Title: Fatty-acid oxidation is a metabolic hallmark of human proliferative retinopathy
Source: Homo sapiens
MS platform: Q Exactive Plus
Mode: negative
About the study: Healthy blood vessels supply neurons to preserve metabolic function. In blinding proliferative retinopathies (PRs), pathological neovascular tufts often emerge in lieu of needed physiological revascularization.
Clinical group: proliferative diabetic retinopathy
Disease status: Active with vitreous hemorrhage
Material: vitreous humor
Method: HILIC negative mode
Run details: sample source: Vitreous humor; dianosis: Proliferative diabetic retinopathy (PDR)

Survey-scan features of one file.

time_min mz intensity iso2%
3.31 385.008 2.3e5 -
3.31 154.947 1.7e5 -
3.31 467.011 1.7e5 -
3.31 143.035 1.6e5 -
3.31 599.381 1.4e5 -
3.32 199.171 2.6e5 -
3.32 285.047 1.5e5 -
3.33 470.033 1.7e6 -
3.33 307.028 7.6e5 -
3.33 537.016 5.0e5 -
3.33 649.033 2.8e5 -
3.33 457.069 2.3e5 -
3.33 267.091 1.6e5 -
3.33 509.022 1.5e6 -
3.33 567.029 3.0e5 -
3.33 434.300 2.2e5 -
3.33 82.003 2.0e5 -
3.33 442.271 1.6e5 -
3.33 182.013 1.5e5 -
3.34 212.065 4.3e5 -
3.34 492.286 2.2e5 -
3.34 203.093 2.1e5 -
3.34 279.046 1.8e5 -
3.34 247.045 1.8e5 -
3.34 428.023 3.1e5 -
3.35 619.023 2.7e5 -
3.35 510.025 2.5e5 -
3.35 212.067 2.4e5 -
3.35 278.154 1.5e5 -
3.35 197.043 1.7e6 -
3.35 574.995 4.4e5 -
3.35 553.037 3.0e5 -
3.35 361.050 2.5e5 -
3.35 303.005 2.4e5 -
3.35 116.043 2.0e5 -
3.35 443.053 1.8e5 -
3.36 209.004 8.6e5 -
3.36 441.035 6.3e5 -
3.36 499.328 2.4e5 -
3.36 214.079 2.2e5 -
3.36 508.317 1.9e5 -
3.36 114.020 1.7e5 -
3.36 381.009 1.7e5 -
3.36 581.371 1.7e5 -
3.36 97.066 1.6e5 -
3.36 715.042 1.2e6 -
3.36 144.024 2.4e5 -
3.37 591.026 8.0e5 -
3.37 119.035 2.5e5 -
3.37 406.250 1.9e5 -
3.37 489.284 1.6e5 -
3.37 429.024 1.4e5 -
3.37 389.031 6.3e5 -
3.37 128.005 2.6e5 -
3.37 171.139 2.1e5 -
3.37 605.041 2.0e5 -
3.37 617.349 1.7e5 -
3.37 159.066 1.5e5 -
3.38 277.028 1.2e6 -
3.38 144.012 5.7e5 -
3.38 485.025 1.6e5 -
3.38 134.028 2.9e5 -
3.38 188.002 2.6e5 -
3.38 214.079 1.7e5 -
3.38 510.296 1.4e5 -
3.39 291.007 1.2e6 -
3.39 254.961 1.4e5 -
3.40 492.990 3.9e5 -
3.40 157.012 1.5e5 -
3.40 241.069 1.4e5 -
3.40 373.011 1.2e6 -
3.40 410.988 4.8e5 -
3.40 216.031 4.2e5 -
3.40 471.034 4.1e5 -
3.40 71.014 2.7e5 -
3.40 82.003 1.9e5 -
3.40 416.270 1.7e5 -
3.40 136.991 1.6e5 -
3.41 214.082 2.4e5 -
3.41 203.002 2.1e5 -
3.41 383.234 1.6e5 -
3.41 339.050 1.6e5 -
3.41 701.027 1.6e5 -
3.41 291.102 1.6e5 -
3.42 140.963 4.2e5 -
3.42 305.042 2.6e5 -
3.42 635.043 2.0e5 -
3.42 76.970 2.0e5 -
3.43 130.088 2.9e5 -
3.43 467.302 2.6e5 -
3.43 166.018 9.4e5 -
3.43 212.089 1.6e5 -
3.43 299.006 2.9e5 -
3.43 177.047 2.0e5 -
3.43 214.079 1.9e5 -
3.44 256.092 4.7e5 -
3.44 143.024 3.2e5 -
3.44 267.091 1.6e5 -
3.44 656.999 3.7e5 -
3.44 264.016 2.2e5 -
